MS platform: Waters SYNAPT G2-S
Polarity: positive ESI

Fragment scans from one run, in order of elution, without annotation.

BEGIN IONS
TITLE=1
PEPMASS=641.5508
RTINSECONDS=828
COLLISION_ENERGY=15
109.101 14
218.188 16
282.284 19
356.325 19
404.496 14
453.238 16
512.766 28
525.651 17
586.128 13
641.551 100
END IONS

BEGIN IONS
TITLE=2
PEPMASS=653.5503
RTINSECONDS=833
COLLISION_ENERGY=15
67.056 16
133.104 19
159.118 17
188.150 20
309.054 17
447.343 15
520.180 16
615.125 25
653.546 100
653.558 69
END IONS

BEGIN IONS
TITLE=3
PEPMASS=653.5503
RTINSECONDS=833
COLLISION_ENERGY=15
95.086 10
96.090 9
145.102 12
190.795 10
278.023 12
311.231 9
440.845 9
515.383 10
515.397 15
653.547 100
END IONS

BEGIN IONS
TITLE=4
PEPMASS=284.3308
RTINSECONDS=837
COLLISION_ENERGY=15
115.037 8
126.161 7
135.046 5
162.101 9
167.119 8
197.082 5
223.150 9
228.091 6
258.088 7
284.332 100
END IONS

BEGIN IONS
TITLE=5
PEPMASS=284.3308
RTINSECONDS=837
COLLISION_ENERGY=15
84.045 5
95.060 16
106.086 4
133.102 9
146.064 12
189.075 10
201.142 14
211.770 5
215.102 7
284.330 100
END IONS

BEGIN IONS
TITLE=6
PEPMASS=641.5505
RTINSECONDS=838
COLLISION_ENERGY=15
58.978 27
65.014 16
118.993 17
355.316 15
355.325 24
356.322 17
477.899 15
481.872 20
553.751 15
641.555 100
END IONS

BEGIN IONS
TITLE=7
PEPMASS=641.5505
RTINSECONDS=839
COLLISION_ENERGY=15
140.971 14
157.101 10
215.127 11
226.928 13
252.071 13
355.323 51
356.323 11
478.431 10
520.650 13
641.548 100
END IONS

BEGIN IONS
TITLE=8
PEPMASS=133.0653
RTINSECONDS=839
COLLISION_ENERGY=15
64.031 82
96.946 100
118.042 61
END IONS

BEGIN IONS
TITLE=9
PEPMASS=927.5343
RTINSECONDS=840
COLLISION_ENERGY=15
286.991 20
345.209 24
351.219 14
429.774 15
885.550 18
910.537 22
911.556 18
912.565 18
927.522 100
927.542 81
END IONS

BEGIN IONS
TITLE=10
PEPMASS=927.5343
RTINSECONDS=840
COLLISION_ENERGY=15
286.992 10
298.997 16
339.902 8
494.127 9
566.893 8
610.960 10
640.107 7
911.176 7
912.648 12
927.532 100
END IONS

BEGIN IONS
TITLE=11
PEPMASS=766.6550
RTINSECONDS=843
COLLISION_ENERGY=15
109.102 23
264.269 67
467.374 35
493.392 100
560.790 21
577.515 32
578.520 41
579.528 25
755.547 28
766.658 58
END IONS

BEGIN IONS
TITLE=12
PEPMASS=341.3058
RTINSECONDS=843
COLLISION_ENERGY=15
81.069 14
128.125 13
133.068 10
143.909 12
165.167 12
171.119 10
226.216 15
240.232 100
254.194 9
341.301 42
END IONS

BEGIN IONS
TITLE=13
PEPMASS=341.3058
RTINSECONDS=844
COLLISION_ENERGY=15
79.055 22
105.070 13
124.086 14
129.037 14
150.137 34
189.074 35
192.042 17
240.232 100
281.231 14
341.307 30
END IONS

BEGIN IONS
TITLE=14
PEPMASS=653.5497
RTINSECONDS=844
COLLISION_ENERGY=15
241.781 12
283.263 12
287.208 12
297.915 12
371.284 12
391.338 17
554.861 12
574.354 15
597.436 12
653.551 100
END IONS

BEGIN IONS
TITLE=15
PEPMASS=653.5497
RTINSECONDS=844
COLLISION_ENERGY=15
91.057 16
181.105 21
209.963 11
276.079 16
341.304 24
383.246 12
517.373 11
536.158 12
548.763 11
653.546 100
END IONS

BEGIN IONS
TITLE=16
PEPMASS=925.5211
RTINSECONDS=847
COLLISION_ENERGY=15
104.084 5
131.086 5
298.996 8
300.995 5
351.213 5
629.549 6
660.252 6
742.429 5
783.616 5
925.517 100
END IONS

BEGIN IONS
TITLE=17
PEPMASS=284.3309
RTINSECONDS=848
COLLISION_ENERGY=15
69.069 8
93.068 6
134.098 6
150.104 6
205.830 6
215.109 8
234.181 6
243.104 7
266.087 6
284.333 100
END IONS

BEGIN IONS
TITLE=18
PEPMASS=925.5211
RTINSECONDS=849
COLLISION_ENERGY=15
283.018 13
298.993 27
341.308 12
351.219 11
355.012 6
450.198 7
459.214 8
501.362 6
849.291 7
925.516 100
END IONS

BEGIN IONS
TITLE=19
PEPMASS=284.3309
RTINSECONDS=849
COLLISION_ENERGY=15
147.076 9
170.100 6
259.244 3
270.237 4
282.273 3
284.332 100
END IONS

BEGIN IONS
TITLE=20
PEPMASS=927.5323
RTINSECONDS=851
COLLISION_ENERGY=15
98.075 8
215.974 8
286.990 12
313.044 8
478.533 8
621.912 9
647.487 7
750.545 8
764.800 7
927.539 100
END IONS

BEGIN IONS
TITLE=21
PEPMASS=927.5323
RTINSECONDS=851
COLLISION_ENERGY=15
264.269 14
285.019 13
286.990 31
353.231 13
354.237 18
590.204 11
667.509 12
671.487 15
927.527 100
927.546 52
END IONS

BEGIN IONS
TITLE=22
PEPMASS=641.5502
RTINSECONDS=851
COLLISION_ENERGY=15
121.101 28
164.151 22
242.199 25
262.254 28
269.105 25
300.287 21
355.316 44
356.325 52
545.347 21
641.552 100
END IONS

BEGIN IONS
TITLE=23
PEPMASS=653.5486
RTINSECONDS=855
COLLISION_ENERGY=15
225.168 21
401.133 21
405.872 21
411.171 29
437.515 26
485.532 21
569.387 22
597.555 21
642.080 53
653.546 100
END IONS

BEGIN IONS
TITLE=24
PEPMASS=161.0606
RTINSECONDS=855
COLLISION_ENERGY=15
56.051 82
90.048 100
103.113 32
104.059 36
118.045 30
119.047 46
127.151 64
133.065 64
161.064 64
END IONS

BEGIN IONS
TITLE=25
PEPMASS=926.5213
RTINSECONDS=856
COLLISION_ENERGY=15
131.087 26
374.423 26
629.536 20
629.559 19
818.748 21
868.017 21
885.552 21
909.544 60
911.560 29
926.521 100
END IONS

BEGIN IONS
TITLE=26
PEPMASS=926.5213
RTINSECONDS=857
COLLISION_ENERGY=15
83.925 19
264.271 25
280.972 40
298.992 48
341.303 14
382.895 20
534.262 16
584.829 22
673.513 16
926.521 100
END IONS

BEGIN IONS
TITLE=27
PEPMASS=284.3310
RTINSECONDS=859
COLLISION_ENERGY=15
73.966 11
123.837 13
202.909 11
207.074 11
207.802 10
233.880 11
245.255 12
251.063 13
270.933 12
284.330 100
END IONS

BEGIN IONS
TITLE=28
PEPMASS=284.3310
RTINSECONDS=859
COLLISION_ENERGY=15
77.006 8
86.994 10
109.104 14
123.115 8
130.076 9
148.113 11
212.921 7
242.235 10
259.086 6
284.334 100
END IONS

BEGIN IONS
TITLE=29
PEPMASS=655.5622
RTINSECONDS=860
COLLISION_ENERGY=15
71.068 23
222.956 17
406.307 27
444.970 15
449.013 15
459.260 19
478.697 19
497.207 15
601.092 16
655.565 100
END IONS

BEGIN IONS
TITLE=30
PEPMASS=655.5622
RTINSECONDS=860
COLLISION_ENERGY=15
109.100 14
133.100 12
285.132 9
289.179 9
371.293 10
413.374 9
435.857 10
467.375 17
509.571 8
655.570 100
END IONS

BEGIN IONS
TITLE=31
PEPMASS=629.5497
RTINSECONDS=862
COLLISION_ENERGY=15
67.057 2
91.055 5
93.070 2
95.084 2
105.069 2
119.087 2
131.086 2
341.304 9
342.310 4
629.549 100
END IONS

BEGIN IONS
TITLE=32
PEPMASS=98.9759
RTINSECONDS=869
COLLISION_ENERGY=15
52.354 46
53.066 37
64.816 100
83.901 65
END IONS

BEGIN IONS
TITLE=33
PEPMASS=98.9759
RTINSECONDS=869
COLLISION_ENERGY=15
52.342 67
58.251 100
63.603 68
END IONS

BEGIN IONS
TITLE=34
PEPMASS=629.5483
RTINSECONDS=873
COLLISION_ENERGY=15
69.006 12
91.058 14
117.913 14
211.814 14
232.869 14
341.312 13
456.393 15
576.987 22
589.650 14
629.550 100
END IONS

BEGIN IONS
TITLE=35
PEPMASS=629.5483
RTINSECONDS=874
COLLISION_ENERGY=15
93.072 8
163.150 6
187.144 9
282.281 6
286.279 7
329.305 10
341.306 20
433.818 12
462.189 11
629.548 100
END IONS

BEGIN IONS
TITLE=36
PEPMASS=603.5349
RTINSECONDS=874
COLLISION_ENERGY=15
109.101 7
133.107 6
195.100 5
275.731 5
304.974 14
323.087 5
485.189 9
541.898 7
587.324 5
603.534 100
END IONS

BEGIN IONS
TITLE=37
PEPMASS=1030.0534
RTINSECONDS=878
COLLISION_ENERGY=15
84.993 20
99.068 18
523.357 100
524.364 19
862.401 19
868.000 18
886.055 19
899.554 19
921.841 18
984.271 18
END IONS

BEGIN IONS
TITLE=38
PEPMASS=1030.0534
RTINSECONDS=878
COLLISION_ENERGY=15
136.063 14
428.035 18
523.355 100
524.361 26
525.353 11
877.961 17
952.326 13
1001.491 13
1020.243 10
1030.047 18
END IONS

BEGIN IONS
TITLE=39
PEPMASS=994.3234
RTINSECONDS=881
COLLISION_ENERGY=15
65.925 100
70.061 54
85.087 45
743.203 40
874.263 52
919.290 38
924.551 41
961.275 55
963.221 54
972.363 71
END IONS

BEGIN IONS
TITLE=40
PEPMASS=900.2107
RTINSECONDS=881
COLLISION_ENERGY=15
403.252 50
617.730 58
803.072 48
844.459 47
853.098 49
857.848 90
866.138 71
868.556 100
889.013 63
893.750 59
END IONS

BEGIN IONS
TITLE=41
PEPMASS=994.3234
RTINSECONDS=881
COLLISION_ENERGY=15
406.668 30
409.090 31
776.965 34
815.807 64
908.716 33
923.102 29
931.474 36
979.103 47
987.599 41
992.662 100
END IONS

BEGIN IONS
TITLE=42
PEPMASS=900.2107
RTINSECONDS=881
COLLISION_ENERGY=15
136.062 44
336.038 54
520.267 48
616.818 58
658.581 65
744.382 41
747.227 48
806.203 99
849.790 100
893.961 41
END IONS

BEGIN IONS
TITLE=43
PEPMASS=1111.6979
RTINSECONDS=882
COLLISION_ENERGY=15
884.522 72
921.422 87
961.815 69
993.748 68
1040.706 80
1048.274 100
1048.656 64
1071.840 75
1091.393 71
1094.370 72
END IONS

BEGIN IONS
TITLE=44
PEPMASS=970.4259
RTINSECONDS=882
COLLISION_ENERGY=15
360.016 55
627.514 42
872.942 60
903.941 54
935.252 68
935.544 48
945.022 83
962.928 57
965.227 83
968.904 100
END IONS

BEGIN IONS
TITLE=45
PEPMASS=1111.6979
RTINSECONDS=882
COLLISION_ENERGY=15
950.883 70
958.635 65
1035.640 52
1061.633 49
1075.523 100
1083.446 76
1100.947 56
1106.380 51
1108.936 51
1109.152 58
END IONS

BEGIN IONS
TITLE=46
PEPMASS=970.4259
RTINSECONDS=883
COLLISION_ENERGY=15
500.084 78
583.971 100
785.380 77
802.713 73
910.475 64
918.884 84
942.647 100
950.613 89
967.388 100
968.544 97
END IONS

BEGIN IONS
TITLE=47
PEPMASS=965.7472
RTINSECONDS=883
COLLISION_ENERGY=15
53.053 47
59.924 45
106.867 67
130.002 49
218.834 53
409.065 84
832.987 100
861.168 48
885.542 45
947.967 88
END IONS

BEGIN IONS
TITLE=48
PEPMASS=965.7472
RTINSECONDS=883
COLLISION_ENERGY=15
585.884 58
890.442 68
894.848 74
913.380 47
913.638 48
917.877 51
952.462 100
957.680 55
959.914 55
962.163 73
END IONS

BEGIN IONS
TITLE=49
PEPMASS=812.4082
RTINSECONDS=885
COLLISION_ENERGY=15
69.077 44
99.089 45
112.037 41
127.056 38
209.996 74
241.725 95
319.870 44
351.341 52
473.414 100
809.571 54
END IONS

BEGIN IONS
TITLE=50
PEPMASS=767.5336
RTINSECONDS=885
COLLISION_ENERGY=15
214.872 12
261.128 100
361.064 9
575.364 8
613.180 7
625.868 8
664.523 9
715.103 8
731.010 10
735.740 8
END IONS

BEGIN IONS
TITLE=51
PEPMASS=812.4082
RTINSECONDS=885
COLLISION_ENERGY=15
467.819 100
707.962 69
713.083 70
742.574 78
765.196 81
784.313 64
794.419 99
799.045 70
799.614 69
809.638 62
END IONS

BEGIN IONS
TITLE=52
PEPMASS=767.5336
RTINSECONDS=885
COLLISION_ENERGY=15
129.108 9
136.062 24
159.061 9
261.126 100
262.131 11
263.122 9
325.792 7
428.033 10
761.411 21
767.537 8
END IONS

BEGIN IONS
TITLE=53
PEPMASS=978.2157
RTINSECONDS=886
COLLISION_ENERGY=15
94.094 86
190.829 100
900.774 70
922.051 73
922.799 74
961.131 71
966.372 69
968.838 79
973.706 86
973.890 81
END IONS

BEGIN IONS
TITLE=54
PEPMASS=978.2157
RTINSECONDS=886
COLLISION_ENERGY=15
126.041 69
375.221 60
685.527 74
768.513 83
806.825 75
949.210 100
961.870 60
970.539 68
971.630 100
972.199 80
END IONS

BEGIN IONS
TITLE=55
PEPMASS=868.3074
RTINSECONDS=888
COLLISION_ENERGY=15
111.980 75
132.172 100
189.962 53
535.033 48
738.725 60
741.689 50
794.501 50
810.182 64
838.056 73
856.421 70
END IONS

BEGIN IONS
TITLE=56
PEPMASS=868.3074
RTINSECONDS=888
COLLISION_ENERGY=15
281.952 47
360.730 82
396.991 85
539.976 45
587.316 42
662.862 42
810.043 100
841.742 86
846.536 53
857.790 58
END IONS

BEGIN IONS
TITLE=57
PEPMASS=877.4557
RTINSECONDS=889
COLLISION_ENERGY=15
75.883 58
117.979 55
481.712 66
722.163 84
780.588 100
803.978 60
830.004 89
857.784 78
857.899 53
874.575 57
END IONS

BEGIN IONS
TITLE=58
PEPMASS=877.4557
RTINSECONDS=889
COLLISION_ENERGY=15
122.962 53
124.831 79
260.044 100
358.725 71
648.576 70
815.689 48
855.678 45
855.967 90
865.560 56
874.798 71
END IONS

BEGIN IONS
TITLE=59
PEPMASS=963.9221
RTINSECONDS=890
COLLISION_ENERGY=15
78.108 41
834.239 41
843.318 64
871.145 42
878.434 38
895.792 83
919.135 38
925.933 40
943.696 100
960.631 36
END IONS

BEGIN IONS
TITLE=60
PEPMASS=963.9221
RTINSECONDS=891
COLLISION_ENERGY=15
333.067 52
449.894 49
811.188 50
865.542 55
885.380 58
890.543 59
897.765 61
950.490 68
958.952 58
961.857 100
END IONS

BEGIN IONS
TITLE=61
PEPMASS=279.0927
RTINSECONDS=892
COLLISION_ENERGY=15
129.072 16
159.860 12
171.038 32
173.050 17
183.039 14
201.047 85
247.892 15
250.943 12
266.734 16
279.096 100
END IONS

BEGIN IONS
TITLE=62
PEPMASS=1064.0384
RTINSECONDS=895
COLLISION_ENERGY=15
899.203 100
963.206 57
998.316 53
1012.013 44
1020.693 55
1035.225 44
1035.956 84
1048.654 65
1052.440 50
1062.435 46
END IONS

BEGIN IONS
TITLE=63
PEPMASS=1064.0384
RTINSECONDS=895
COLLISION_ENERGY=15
268.747 59
621.640 62
657.942 75
901.823 60
931.796 86
1026.985 60
1028.201 100
1042.136 60
1046.967 62
1058.191 85
END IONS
